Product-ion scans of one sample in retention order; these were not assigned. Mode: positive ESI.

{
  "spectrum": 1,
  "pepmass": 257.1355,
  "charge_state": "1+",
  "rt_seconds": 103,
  "peak_list": {"130.0624": 32, "151.0821": 9, "162.9441": 2, "163.0713": 100, "163.1263": 4, "164.0476": 11, "165.0848": 28, "176.1907": 5, "177.0834": 32, "177.1141": 6}
}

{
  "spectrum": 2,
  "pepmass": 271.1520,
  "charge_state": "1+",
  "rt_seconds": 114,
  "peak_list": {"138.0761": 6, "163.0715": 100, "163.1234": 3, "165.0876": 88, "165.1457": 3, "165.2039": 2, "166.0723": 4, "195.1008": 11, "209.1091": 13, "209.1449": 2, "256.8920": 1, "259.0099": 1, "265.7793": 2}
}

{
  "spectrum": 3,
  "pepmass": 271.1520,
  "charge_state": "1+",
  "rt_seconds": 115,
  "peak_list": {"163.0717": 17, "165.0894": 100, "165.1614": 2, "165.1949": 3, "165.2085": 3, "194.0484": 3, "195.0968": 53, "195.1385": 2, "196.0994": 6, "196.2166": 8, "239.1182": 2}
}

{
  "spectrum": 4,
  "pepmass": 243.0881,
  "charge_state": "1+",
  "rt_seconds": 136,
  "peak_list": {"103.0513": 22, "171.1649": 3, "171.8256": 2, "172.0362": 5, "172.0856": 72, "172.1223": 6, "172.1491": 3, "196.9108": 4, "198.0256": 35, "198.0640": 54, "200.0896": 8, "201.0616": 3, "225.0733": 31, "225.1187": 3, "226.0632": 8, "243.0898": 100}
}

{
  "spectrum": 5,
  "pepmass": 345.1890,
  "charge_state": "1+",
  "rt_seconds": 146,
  "peak_list": {"163.0510": 7, "163.0734": 51, "164.0790": 15, "164.1004": 5, "177.0865": 100, "177.1362": 3, "177.1991": 3, "207.0959": 15, "208.0948": 17, "208.1566": 1, "237.1118": 9, "239.1292": 17}
}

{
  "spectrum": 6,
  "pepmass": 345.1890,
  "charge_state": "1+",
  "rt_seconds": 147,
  "peak_list": {"163.0723": 100, "163.1139": 5, "177.0871": 87, "177.1389": 5, "177.1945": 3, "207.1000": 28, "253.1375": 37, "253.1833": 4}
}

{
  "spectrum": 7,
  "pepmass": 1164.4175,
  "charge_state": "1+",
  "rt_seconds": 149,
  "peak_list": {"113.0596": 8, "145.0791": 11, "158.1161": 100, "158.1641": 5, "159.2002": 5, "701.1335": 28, "701.3421": 3, "722.1733": 4, "876.2513": 7, "987.8051": 2, "1020.3449": 36, "1020.4529": 2, "1024.2576": 5, "1157.1903": 5, "1157.2987": 3, "1158.5657": 6, "1164.4153": 51}
}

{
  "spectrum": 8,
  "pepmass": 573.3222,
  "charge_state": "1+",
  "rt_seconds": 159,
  "peak_list": {"165.0901": 38, "165.7948": 14, "166.0907": 21, "177.0880": 100, "179.8352": 5, "207.1006": 86, "207.1413": 9, "207.1713": 6, "227.1246": 47, "227.1698": 7, "232.2168": 9, "241.7675": 12, "277.1837": 37, "283.1489": 43, "310.0496": 13, "310.0774": 4}
}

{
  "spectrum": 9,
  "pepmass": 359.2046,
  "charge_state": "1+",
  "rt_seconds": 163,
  "peak_list": {"123.0654": 22, "175.9758": 3, "177.0893": 100, "178.0897": 21}
}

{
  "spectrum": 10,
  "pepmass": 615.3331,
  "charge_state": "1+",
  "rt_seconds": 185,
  "peak_list": {"195.1017": 19, "225.1081": 30, "225.1512": 5, "237.1048": 36, "237.1422": 4, "239.1217": 7, "271.1501": 27, "271.2189": 4, "283.1550": 100, "301.1657": 28, "313.1670": 35, "315.1759": 29, "345.1857": 10, "345.2955": 5, "359.1781": 10, "583.2902": 62, "597.3201": 20, "598.3162": 27}
}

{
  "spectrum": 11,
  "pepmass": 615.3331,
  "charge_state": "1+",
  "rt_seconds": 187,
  "peak_list": {"177.0924": 19, "239.1182": 10, "255.9614": 5, "269.1266": 15, "270.1432": 19, "270.1770": 5, "283.1500": 34, "283.1875": 7, "284.1531": 9, "314.6702": 5, "315.1736": 34, "316.1855": 15, "316.2041": 10, "363.0663": 12, "551.5679": 9, "553.2847": 15, "583.3011": 20, "615.3284": 100}
}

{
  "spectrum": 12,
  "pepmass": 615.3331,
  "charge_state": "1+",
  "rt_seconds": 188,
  "peak_list": {"110.0317": 32, "163.0727": 95, "164.0648": 18, "177.2254": 9, "207.0986": 100, "207.8983": 30, "208.0989": 15, "223.1324": 29, "253.1441": 25, "260.2885": 7, "269.1364": 34, "269.1713": 12, "286.9063": 8, "331.8179": 9, "439.1959": 30}
}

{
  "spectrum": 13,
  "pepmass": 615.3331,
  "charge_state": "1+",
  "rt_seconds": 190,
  "peak_list": {"207.1004": 12, "208.0989": 3, "239.1240": 24, "239.1720": 2, "269.1378": 21, "283.1512": 100, "284.1562": 12, "301.1634": 25, "315.1753": 47, "315.2221": 5, "316.1779": 16, "359.2119": 10, "461.0830": 3, "553.2952": 15, "580.2228": 3, "586.3075": 3, "615.3271": 37}
}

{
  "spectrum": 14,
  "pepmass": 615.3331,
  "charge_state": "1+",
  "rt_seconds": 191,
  "peak_list": {"177.0877": 21, "207.0979": 100, "207.1463": 3, "269.1424": 15, "269.1655": 3, "283.1512": 98, "283.7382": 2, "283.8265": 8, "284.1500": 17, "284.1839": 3, "315.1848": 13, "315.6716": 7, "359.2067": 20, "425.8582": 2, "506.7923": 2, "553.3016": 17, "583.6060": 4, "597.3258": 9}
}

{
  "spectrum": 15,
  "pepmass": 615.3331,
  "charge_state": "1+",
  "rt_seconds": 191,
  "peak_list": {"163.8617": 8, "177.0880": 42, "177.1572": 9, "178.0904": 7, "194.0778": 10, "207.0979": 100, "207.1314": 11, "208.2194": 2, "208.7721": 2, "226.1169": 8, "300.1341": 2, "316.7551": 2, "424.1652": 2, "474.7169": 3}
}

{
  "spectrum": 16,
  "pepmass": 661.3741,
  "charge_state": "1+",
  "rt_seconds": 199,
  "peak_list": {"162.1678": 2, "163.0735": 57, "163.1085": 4, "164.0654": 6, "177.0870": 59, "207.0987": 100, "207.1663": 2, "207.7627": 2, "208.0978": 15, "239.1312": 16, "239.2561": 2, "240.1296": 2, "253.1366": 6, "259.8620": 2, "267.1204": 4, "283.1055": 2, "283.1526": 30, "552.2219": 2}
}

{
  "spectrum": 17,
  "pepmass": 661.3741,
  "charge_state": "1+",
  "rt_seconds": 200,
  "peak_list": {"283.9611": 4, "315.1739": 16, "359.2124": 15, "391.2336": 23, "391.2539": 11, "597.3244": 16, "598.3239": 21, "598.9192": 6, "625.1570": 5, "629.2940": 17, "629.3448": 100, "629.5117": 14, "629.6544": 6, "629.6980": 5, "630.0037": 12, "630.0735": 7, "630.3591": 11, "630.3887": 5}
}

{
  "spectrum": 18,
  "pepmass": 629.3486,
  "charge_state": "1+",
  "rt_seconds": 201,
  "peak_list": {"163.0685": 10, "207.1004": 24, "207.1400": 3, "215.0837": 2, "225.9862": 5, "276.0945": 2, "283.1430": 35, "284.1509": 5, "285.1635": 35, "315.1777": 12, "315.2087": 8, "359.1982": 19, "359.2633": 5, "393.2601": 5, "597.3262": 19, "629.3509": 100}
}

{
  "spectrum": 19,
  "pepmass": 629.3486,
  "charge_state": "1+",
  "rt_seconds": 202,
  "peak_list": {"163.0687": 50, "163.1042": 4, "190.1228": 7, "207.1096": 100, "207.1812": 4, "209.1140": 5, "239.1236": 10, "277.1777": 14, "283.1534": 74, "283.2236": 3, "315.1760": 44, "315.2124": 5, "350.8452": 4, "385.8705": 4, "507.8738": 3, "584.1268": 3}
}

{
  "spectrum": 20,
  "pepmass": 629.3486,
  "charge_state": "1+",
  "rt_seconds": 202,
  "peak_list": {"163.0711": 56, "163.1085": 5, "177.0888": 100, "239.1241": 33, "253.1183": 10, "309.0856": 6, "542.9962": 8, "594.1181": 8}
}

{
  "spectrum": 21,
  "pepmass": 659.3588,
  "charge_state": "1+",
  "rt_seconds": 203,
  "peak_list": {"207.0993": 6, "239.1234": 18, "283.1508": 84, "315.1743": 26, "345.1912": 7, "359.1934": 49, "413.1975": 27, "445.2172": 10, "475.2220": 23, "551.2838": 15, "552.0481": 6, "571.9379": 5, "597.3152": 28, "597.3455": 15, "598.3238": 14, "627.3427": 8, "627.4298": 6, "659.3604": 100}
}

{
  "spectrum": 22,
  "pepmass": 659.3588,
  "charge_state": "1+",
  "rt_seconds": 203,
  "peak_list": {"176.8011": 3, "177.0875": 47, "193.1201": 11, "206.7608": 4, "207.0976": 100, "207.1356": 9, "207.1613": 3, "223.1236": 6, "253.9611": 5, "253.9779": 2, "269.1406": 4, "283.1455": 4, "284.1505": 12, "539.0952": 2}
}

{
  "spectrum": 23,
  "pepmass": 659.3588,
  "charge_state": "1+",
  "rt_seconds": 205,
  "peak_list": {"193.0850": 14, "207.0927": 27, "239.1289": 10, "282.7778": 23, "283.1427": 8, "313.9929": 8, "315.1742": 11, "345.1377": 16, "345.1904": 23, "359.1963": 40, "445.2226": 23, "568.2824": 15, "597.3188": 63, "627.3215": 29, "627.4821": 8, "628.3366": 20, "629.3472": 23, "659.3605": 100}
}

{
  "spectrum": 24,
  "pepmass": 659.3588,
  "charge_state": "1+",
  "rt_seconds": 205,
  "peak_list": {"163.0726": 10, "207.0977": 75, "269.1377": 62, "269.1696": 15, "269.2283": 6, "283.1478": 100, "283.2039": 5, "283.2285": 6, "283.9317": 9, "285.2583": 4, "315.1770": 15, "345.1862": 10, "359.2042": 23, "360.2032": 55, "475.2223": 25, "597.3158": 46, "598.3134": 15}
}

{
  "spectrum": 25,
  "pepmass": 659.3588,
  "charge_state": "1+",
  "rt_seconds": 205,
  "peak_list": {"163.0707": 6, "177.0634": 42, "205.9527": 10, "207.0979": 100, "239.1201": 45, "239.1935": 3, "253.1357": 10, "255.1568": 6, "283.1477": 23, "283.3544": 3, "408.8339": 4}
}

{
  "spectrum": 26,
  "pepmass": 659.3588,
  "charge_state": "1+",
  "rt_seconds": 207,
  "peak_list": {"161.8621": 12, "207.1025": 11, "209.1501": 36, "283.1524": 73, "288.9729": 6, "301.3470": 5, "327.2704": 12, "342.1787": 7, "359.1981": 22, "461.2474": 5, "521.2753": 4, "597.3340": 29, "598.4512": 13, "627.3256": 43, "628.3274": 19, "628.6675": 17, "629.3577": 18, "659.3568": 100}
}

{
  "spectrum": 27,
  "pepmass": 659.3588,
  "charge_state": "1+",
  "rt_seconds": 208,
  "peak_list": {"207.0972": 64, "207.1738": 9, "238.0218": 22, "239.1206": 10, "268.0934": 8, "283.1114": 23, "283.1602": 100, "283.1971": 19, "329.1738": 14, "346.2079": 16, "359.1913": 24, "359.2052": 21, "359.6597": 18, "438.3497": 11, "445.2188": 21, "521.2686": 18, "597.3284": 15, "635.0444": 12}
}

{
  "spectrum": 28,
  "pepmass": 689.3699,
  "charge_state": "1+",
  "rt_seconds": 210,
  "peak_list": {"183.9225": 5, "207.0942": 100, "207.1505": 7, "207.1677": 12, "253.1366": 30, "283.1565": 30, "312.7116": 7, "498.5306": 5, "503.3904": 3, "506.1814": 7, "583.6307": 5, "600.1723": 4, "621.1457": 4, "629.3139": 7}
}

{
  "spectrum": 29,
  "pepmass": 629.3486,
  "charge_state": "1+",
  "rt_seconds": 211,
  "peak_list": {"177.0873": 7, "207.0991": 53, "207.1413": 2, "207.2012": 2, "208.1033": 5, "283.1506": 100, "283.2459": 2, "284.1487": 13, "284.2013": 1, "315.1765": 4, "315.2334": 1, "315.8663": 1, "316.1812": 5}
}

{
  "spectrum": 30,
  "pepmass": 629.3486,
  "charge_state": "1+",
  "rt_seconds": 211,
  "peak_list": {"163.0695": 9, "163.0996": 3, "176.0555": 1, "176.1675": 2, "177.0509": 8, "177.0889": 91, "177.1620": 1, "177.8110": 4, "178.0682": 11, "207.0977": 100, "207.1563": 3, "207.1940": 3, "208.0979": 17, "220.8269": 3, "253.1415": 7, "283.1533": 4}
}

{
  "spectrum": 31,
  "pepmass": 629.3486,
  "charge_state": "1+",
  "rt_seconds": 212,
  "peak_list": {"177.0873": 7, "207.0985": 24, "207.1414": 2, "282.0371": 3, "283.1490": 100, "283.1985": 12, "283.8895": 5, "284.2366": 5, "287.3405": 4, "314.9010": 3, "315.1760": 71, "315.2581": 3, "315.3638": 3, "315.3807": 3, "316.0503": 6, "629.3439": 23}
}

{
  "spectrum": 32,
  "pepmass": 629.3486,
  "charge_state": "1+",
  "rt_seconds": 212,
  "peak_list": {"207.0989": 100, "207.1650": 3, "207.1922": 1, "253.1357": 10, "281.7138": 1, "283.1527": 100, "283.2227": 1, "315.1818": 7}
}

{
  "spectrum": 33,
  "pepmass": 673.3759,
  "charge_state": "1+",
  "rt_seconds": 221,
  "peak_list": {"177.0879": 4, "207.0968": 25, "281.3343": 1, "283.1011": 5, "283.1484": 40, "283.2120": 2, "283.7229": 1, "284.0150": 2, "284.7072": 1, "329.2017": 2, "329.3756": 1, "357.3537": 2, "359.2002": 54, "359.2700": 2, "359.4354": 1, "360.2077": 5, "597.7090": 2, "673.3707": 100}
}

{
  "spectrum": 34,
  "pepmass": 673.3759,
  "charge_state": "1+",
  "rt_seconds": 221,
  "peak_list": {"177.0877": 3, "186.0392": 6, "207.0981": 50, "211.8098": 3, "253.1484": 9, "253.1744": 3, "282.7544": 3, "283.1512": 100, "283.2112": 3, "283.3456": 4, "284.1550": 8, "329.2018": 5, "358.2759": 3, "359.1690": 9, "359.2043": 77, "359.4420": 2, "533.2695": 5, "673.3698": 10}
}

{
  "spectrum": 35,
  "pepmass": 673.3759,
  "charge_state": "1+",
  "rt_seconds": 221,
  "peak_list": {"176.1030": 4, "176.1538": 7, "177.0883": 83, "177.2169": 3, "178.0916": 3, "179.2296": 1, "207.0711": 7, "207.0987": 100, "207.1611": 3, "208.1019": 6, "221.8104": 1, "223.1319": 7, "283.1499": 12, "304.9153": 1, "329.1861": 3}
}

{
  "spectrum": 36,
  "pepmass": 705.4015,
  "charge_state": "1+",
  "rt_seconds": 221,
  "peak_list": {"177.0920": 9, "207.0986": 26, "207.1578": 1, "253.1412": 2, "280.1043": 4, "281.8248": 4, "281.8540": 3, "283.1508": 100, "283.2578": 4, "283.2812": 3, "284.1494": 14, "359.1389": 3, "359.2046": 60, "359.2590": 2, "359.7118": 2, "359.9634": 2, "360.2006": 7, "673.3663": 19}
}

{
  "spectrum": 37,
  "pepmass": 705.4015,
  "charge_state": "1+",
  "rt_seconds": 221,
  "peak_list": {"177.0873": 41, "177.1399": 1, "206.8039": 2, "207.1004": 100, "207.1529": 4, "207.8981": 1, "283.1512": 29, "283.2281": 1, "284.1545": 2}
}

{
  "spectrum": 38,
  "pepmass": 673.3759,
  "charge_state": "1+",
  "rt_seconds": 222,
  "peak_list": {"206.0457": 2, "207.0986": 12, "283.1497": 34, "283.2343": 1, "283.2987": 1, "284.1475": 5, "359.2023": 32, "359.2639": 2, "360.2093": 8, "360.2440": 1, "360.2935": 1, "597.3030": 3, "644.3611": 4, "670.3079": 3, "670.4236": 1, "673.3720": 100}
}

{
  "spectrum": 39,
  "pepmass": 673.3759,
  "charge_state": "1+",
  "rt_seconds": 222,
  "peak_list": {"177.0851": 9, "206.9066": 2, "206.9259": 2, "207.0970": 42, "207.1431": 3, "283.1114": 1, "283.1519": 100, "283.3281": 1, "283.7487": 5, "283.8096": 1, "283.9376": 1, "329.1864": 2, "329.3182": 2, "359.2023": 48, "359.2778": 1, "360.2066": 3, "407.1400": 2, "673.3738": 6}
}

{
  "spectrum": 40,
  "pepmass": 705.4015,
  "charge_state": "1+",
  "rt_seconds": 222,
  "peak_list": {"177.0836": 19, "207.0944": 25, "207.1299": 3, "283.1558": 21, "283.9727": 5, "358.0449": 7, "359.2036": 26, "360.2068": 6, "599.5757": 4, "642.1141": 9, "669.0147": 3, "669.6432": 3, "670.0359": 4, "673.3746": 100, "673.4751": 4, "674.3384": 4, "674.3737": 18, "674.4210": 5}
}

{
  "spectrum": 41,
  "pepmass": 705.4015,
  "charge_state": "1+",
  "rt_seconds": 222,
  "peak_list": {"177.0848": 20, "177.1095": 6, "207.0912": 10, "207.1312": 4, "283.1510": 95, "284.1428": 5, "359.2052": 100, "360.2132": 11, "597.9622": 3, "610.2178": 2, "669.4431": 3, "673.3652": 15, "674.3668": 14, "674.4020": 4}
}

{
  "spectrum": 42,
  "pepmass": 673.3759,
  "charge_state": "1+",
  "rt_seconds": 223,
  "peak_list": {"177.0665": 13, "177.0818": 12, "207.0611": 3, "207.0984": 34, "207.1358": 4, "207.1563": 2, "253.1450": 3, "283.1496": 51, "283.2112": 2, "283.9199": 2, "284.0431": 2, "329.2021": 2, "359.2053": 42, "359.9302": 3, "360.0690": 4, "671.0715": 2, "673.3724": 100}
}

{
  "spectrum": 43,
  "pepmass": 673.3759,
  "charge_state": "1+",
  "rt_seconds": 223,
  "peak_list": {"177.0879": 5, "177.1018": 2, "205.9622": 5, "207.0994": 17, "207.1689": 1, "281.7664": 1, "283.0952": 4, "283.1512": 100, "283.2461": 2, "283.3047": 1, "284.1550": 3, "286.2936": 1, "359.2050": 32, "359.2639": 2, "359.9567": 3, "361.1213": 2, "673.3745": 6}
}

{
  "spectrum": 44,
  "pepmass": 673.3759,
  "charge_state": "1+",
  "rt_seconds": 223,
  "peak_list": {"176.0845": 2, "177.0891": 83, "177.1435": 2, "206.2596": 2, "207.0623": 6, "207.0979": 100, "207.1566": 3, "253.1371": 15, "253.1734": 2, "283.1526": 14, "283.3328": 2, "283.7499": 2, "283.9333": 2, "329.2003": 4}
}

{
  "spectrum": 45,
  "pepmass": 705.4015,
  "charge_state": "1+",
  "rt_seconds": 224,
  "peak_list": {"207.0962": 7, "283.1546": 8, "283.1704": 2, "284.1547": 8, "313.1549": 2, "313.1856": 2, "329.1862": 6, "359.2121": 25, "360.2046": 39, "377.2145": 7, "377.2517": 2, "643.3676": 4, "673.3735": 100, "674.3699": 11, "674.7371": 3, "674.8186": 3, "674.8491": 2, "674.9020": 2}
}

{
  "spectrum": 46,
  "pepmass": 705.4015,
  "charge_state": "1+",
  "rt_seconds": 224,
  "peak_list": {"207.0971": 29, "283.1501": 100, "283.3222": 2, "284.1516": 15, "359.1989": 41, "673.3613": 11, "674.3790": 13, "674.4416": 2}
}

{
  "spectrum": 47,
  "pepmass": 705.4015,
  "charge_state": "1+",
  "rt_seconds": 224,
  "peak_list": {"177.0878": 37, "177.1205": 11, "177.8926": 12, "178.0857": 27, "178.1267": 3, "207.0989": 100, "207.1263": 15, "253.1426": 14, "283.1490": 31, "329.1932": 28, "329.2249": 9}
}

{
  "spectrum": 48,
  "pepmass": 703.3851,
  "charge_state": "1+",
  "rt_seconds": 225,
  "peak_list": {"105.8527": 3, "177.0866": 14, "177.1064": 8, "207.0962": 11, "242.0651": 3, "283.1508": 33, "284.1450": 13, "329.1919": 19, "359.2043": 31, "359.6597": 2, "445.0945": 5, "673.3731": 6, "674.3667": 12, "674.4587": 4, "698.8809": 3, "698.9114": 2, "703.3853": 100}
}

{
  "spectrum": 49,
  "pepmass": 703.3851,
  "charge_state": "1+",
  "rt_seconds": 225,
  "peak_list": {"177.0871": 14, "207.0990": 54, "283.1521": 63, "283.2285": 2, "283.7353": 2, "284.1484": 17, "329.1949": 13, "329.2127": 8, "329.3062": 2, "329.3379": 4, "359.2054": 100, "359.6663": 5, "359.6938": 4, "359.7212": 4, "359.8977": 2, "360.2076": 14, "627.3268": 6, "700.9211": 2}
}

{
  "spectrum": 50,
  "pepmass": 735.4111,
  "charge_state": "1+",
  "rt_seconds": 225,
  "peak_list": {"177.0834": 11, "207.0965": 15, "245.0519": 5, "283.1523": 18, "313.1621": 15, "359.2011": 61, "359.6520": 3, "643.3491": 6, "673.3681": 16, "674.5144": 4, "703.3840": 100, "703.5093": 12, "703.5389": 7, "703.6016": 4, "703.6954": 3, "703.9856": 6, "704.3864": 27, "707.5484": 4}
}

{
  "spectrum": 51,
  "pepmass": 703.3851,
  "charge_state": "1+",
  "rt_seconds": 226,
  "peak_list": {"177.0273": 10, "177.0554": 2, "207.0213": 9, "283.1499": 59, "283.1822": 8, "320.6749": 1, "359.2029": 87, "359.4361": 4, "670.2158": 2, "700.0716": 4, "701.2037": 6, "703.3823": 100}
}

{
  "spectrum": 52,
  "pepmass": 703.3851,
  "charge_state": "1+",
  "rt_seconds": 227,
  "peak_list": {"177.0889": 10, "207.0971": 100, "207.1562": 3, "207.7728": 3, "253.1392": 9, "283.1517": 30, "283.2227": 1, "329.1732": 10}
}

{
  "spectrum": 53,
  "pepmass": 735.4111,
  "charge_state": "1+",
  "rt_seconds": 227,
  "peak_list": {"177.0900": 18, "238.2903": 6, "283.1488": 68, "359.2968": 4, "359.3958": 25, "360.2045": 75, "673.3641": 18, "674.2311": 12, "703.3824": 100, "703.4814": 9, "703.6940": 6, "703.7401": 7, "704.1187": 5, "704.3870": 17, "704.5290": 7, "704.6542": 5, "705.0330": 7, "735.4043": 33}
}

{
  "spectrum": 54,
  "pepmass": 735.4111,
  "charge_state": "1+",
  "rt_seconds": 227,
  "peak_list": {"207.0927": 52, "283.0704": 12, "283.1241": 31, "283.1483": 51, "285.0843": 7, "285.1408": 5, "285.3253": 6, "349.1136": 8, "359.2046": 100, "359.2639": 9, "360.0651": 4, "360.1768": 26, "360.2126": 7, "593.5512": 6, "673.3359": 6, "674.3667": 8, "703.3820": 45, "704.3680": 7}
}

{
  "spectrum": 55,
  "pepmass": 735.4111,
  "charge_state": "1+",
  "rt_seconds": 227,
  "peak_list": {"116.9631": 2, "177.0865": 31, "207.0988": 100, "207.1362": 10, "207.1913": 3, "208.0994": 37, "209.9494": 2, "219.2680": 2, "253.1418": 28, "283.1513": 15, "283.7090": 4, "284.1493": 15, "284.1698": 5, "493.2460": 2, "613.9150": 3}
}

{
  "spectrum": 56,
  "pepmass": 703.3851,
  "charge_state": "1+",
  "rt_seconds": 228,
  "peak_list": {"107.9610": 2, "283.0814": 4, "283.1003": 2, "283.1537": 19, "284.1488": 10, "329.1826": 6, "329.2244": 17, "359.1584": 9, "359.2025": 22, "521.2593": 6, "674.3731": 8, "698.7915": 1, "703.3827": 100}
}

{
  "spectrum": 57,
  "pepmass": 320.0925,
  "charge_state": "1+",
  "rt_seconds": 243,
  "peak_list": {"164.1429": 9, "193.0855": 15, "194.0945": 8, "198.0531": 59, "198.0925": 7, "220.0755": 13, "236.0651": 38, "263.0512": 15, "263.0681": 8, "264.0585": 41, "265.0624": 8, "276.0720": 56, "277.0692": 52, "292.0971": 8, "304.0593": 37, "305.0680": 100, "305.1032": 17, "307.0761": 10}
}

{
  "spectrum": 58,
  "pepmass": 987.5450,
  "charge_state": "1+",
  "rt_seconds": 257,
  "peak_list": {"177.0874": 12, "177.8853": 3, "207.0711": 3, "207.0976": 43, "253.1353": 2, "253.9202": 3, "261.7291": 2, "282.2455": 5, "283.1524": 100, "283.2066": 4, "299.1807": 20, "300.2428": 4, "329.1914": 8, "359.1758": 2, "359.2072": 10, "360.1895": 3, "385.1951": 12, "597.3212": 14}
}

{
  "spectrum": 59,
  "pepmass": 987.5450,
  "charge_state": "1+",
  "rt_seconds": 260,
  "peak_list": {"144.9315": 4, "283.1483": 39, "359.1979": 12, "415.0346": 14, "455.7561": 4, "597.3226": 24, "597.6862": 2, "598.0090": 5, "598.3239": 9, "599.6188": 2, "644.3795": 6, "673.3782": 33, "673.4611": 2, "744.0687": 2, "980.8863": 6, "982.9445": 4, "985.4894": 5, "987.5433": 100}
}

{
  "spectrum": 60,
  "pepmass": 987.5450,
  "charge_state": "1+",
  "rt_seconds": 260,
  "peak_list": {"207.0983": 26, "283.1502": 55, "283.9778": 3, "293.9749": 4, "329.1873": 22, "359.2000": 61, "570.6664": 6, "597.3255": 100, "597.7452": 6, "598.1537": 6, "598.3256": 63, "673.3704": 65, "676.2567": 3, "676.3652": 4, "695.4752": 6, "987.5432": 32}
}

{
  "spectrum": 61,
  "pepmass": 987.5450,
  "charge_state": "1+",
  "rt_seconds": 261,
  "peak_list": {"141.0329": 6, "208.1008": 44, "208.1750": 4, "236.0236": 5, "283.1498": 100, "283.7499": 5, "359.1984": 50, "476.7098": 5, "574.3370": 4}
}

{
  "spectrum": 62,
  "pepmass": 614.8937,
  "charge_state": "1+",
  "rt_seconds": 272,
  "peak_list": {"269.1523": 10, "323.1222": 4, "333.8684": 7, "464.1216": 12, "592.5585": 4, "597.0648": 4, "605.0183": 8, "606.3754": 39, "612.9067": 6, "614.8895": 100}
}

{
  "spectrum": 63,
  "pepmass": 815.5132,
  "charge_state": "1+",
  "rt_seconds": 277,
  "peak_list": {"141.0577": 4, "213.7487": 3, "243.7341": 3, "276.9624": 3, "308.2603": 2, "313.9497": 2, "378.1512": 2, "434.0763": 3, "437.0029": 2, "469.2181": 2, "478.1392": 2, "487.6975": 4, "577.6190": 3, "709.7066": 2, "749.6505": 3, "765.1159": 2, "812.5289": 5, "815.5179": 100}
}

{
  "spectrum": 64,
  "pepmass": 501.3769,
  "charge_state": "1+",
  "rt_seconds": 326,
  "peak_list": {"163.0735": 100, "163.1285": 2, "163.1441": 1, "164.0698": 4, "167.0657": 7, "167.1327": 1, "176.1278": 2, "177.0867": 11, "207.1028": 7, "207.1312": 2, "207.1513": 1, "218.7891": 1, "253.1420": 7, "501.3753": 51}
}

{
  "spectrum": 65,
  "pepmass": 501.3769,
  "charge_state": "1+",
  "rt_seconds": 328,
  "peak_list": {"163.0706": 34, "177.0890": 6, "207.0984": 8, "239.1252": 19, "283.1488": 9, "315.1724": 10, "315.1940": 7, "393.2730": 13, "393.2995": 32, "393.7367": 4, "405.1204": 3, "439.3328": 5, "467.4122": 6, "469.3499": 100, "469.6855": 3, "469.8469": 4, "470.3534": 9, "501.3807": 94}
}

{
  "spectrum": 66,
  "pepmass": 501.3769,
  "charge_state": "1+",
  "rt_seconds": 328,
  "peak_list": {"163.0701": 44, "177.0880": 11, "207.0961": 8, "208.1015": 20, "209.1152": 12, "209.8797": 5, "210.1171": 14, "239.0919": 7, "239.1292": 14, "239.1505": 4, "283.1567": 8, "285.1736": 5, "363.2907": 7, "393.2983": 54, "439.3282": 4, "469.3462": 10, "470.5569": 5, "501.3733": 100}
}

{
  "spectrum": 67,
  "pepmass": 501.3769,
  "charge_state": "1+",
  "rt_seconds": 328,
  "peak_list": {"163.0722": 100, "163.1258": 2, "163.1872": 1, "177.0868": 21, "177.1250": 1, "179.2290": 2, "221.0131": 2, "484.3567": 1, "501.3807": 25}
}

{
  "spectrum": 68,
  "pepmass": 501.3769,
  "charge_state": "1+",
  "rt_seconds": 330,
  "peak_list": {"163.0722": 100, "207.0976": 17, "209.0957": 26, "209.1277": 3, "210.1776": 6, "239.1253": 49, "240.1072": 16, "283.1504": 14, "361.2669": 18, "363.2578": 7, "363.2887": 15, "393.2929": 47, "394.2911": 11, "434.8161": 2, "439.3423": 4, "439.4504": 4, "484.5596": 3, "501.3698": 78}
}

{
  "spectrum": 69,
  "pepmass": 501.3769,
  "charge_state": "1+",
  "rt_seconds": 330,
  "peak_list": {"136.0591": 13, "136.0933": 2, "163.0717": 100, "163.1441": 2, "177.0901": 21, "208.1552": 6, "209.1122": 24, "239.1236": 8, "324.1832": 2, "440.8813": 1, "501.3795": 9}
}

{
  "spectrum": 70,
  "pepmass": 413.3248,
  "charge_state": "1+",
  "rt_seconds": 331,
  "peak_list": {"187.8697": 2, "193.1818": 1, "411.2875": 2, "413.3243": 100}
}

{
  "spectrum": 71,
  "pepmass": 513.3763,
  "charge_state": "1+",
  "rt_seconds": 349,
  "peak_list": {"177.0900": 11, "207.0990": 100, "207.1568": 3, "208.0994": 9, "253.1442": 27, "253.2328": 2, "283.1486": 26, "283.1934": 10, "283.3284": 4, "329.1927": 5, "331.6891": 6, "434.8016": 4, "437.2735": 5, "437.3230": 22, "438.3194": 16, "481.4128": 6, "482.4865": 3, "482.6542": 9}
}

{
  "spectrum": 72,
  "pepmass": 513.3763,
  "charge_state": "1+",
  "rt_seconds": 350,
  "peak_list": {"177.0655": 17, "177.0857": 27, "193.1141": 11, "196.1043": 6, "207.1013": 100, "207.1563": 4, "207.2264": 3, "207.8556": 2, "216.1720": 3, "223.1292": 9, "253.1423": 18, "253.1799": 2, "283.1529": 16, "329.1928": 10, "432.8305": 2, "506.7296": 1}
}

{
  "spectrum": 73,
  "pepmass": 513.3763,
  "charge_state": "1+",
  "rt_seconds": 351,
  "peak_list": {"153.8448": 6, "177.0841": 22, "253.1411": 66, "253.1581": 33, "283.1614": 15, "309.6669": 4, "329.1368": 41, "329.1906": 20, "339.9744": 7, "437.3277": 74, "437.3885": 8, "441.6780": 16, "483.3654": 34, "483.3999": 6, "487.7897": 14, "511.0862": 10, "513.3715": 100}
}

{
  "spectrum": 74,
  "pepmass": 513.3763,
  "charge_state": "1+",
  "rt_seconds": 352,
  "peak_list": {"177.0889": 100, "177.7878": 9, "178.0894": 64, "178.1161": 9, "195.9776": 14, "209.1101": 67, "209.1418": 6, "253.1299": 13, "257.1430": 13, "257.1626": 5, "329.1873": 63, "329.2052": 45, "329.2621": 9}
}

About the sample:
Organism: Salinispora vitiensis
MS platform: 6520 Quadrupole Time-of-Flight LC/MS
Sample: strain: CNS_801; extract: ethyl acetate; medium: A1 medium; setting: isolation site: Fiji; time: day 7
Title: Salinispora chemotyping project
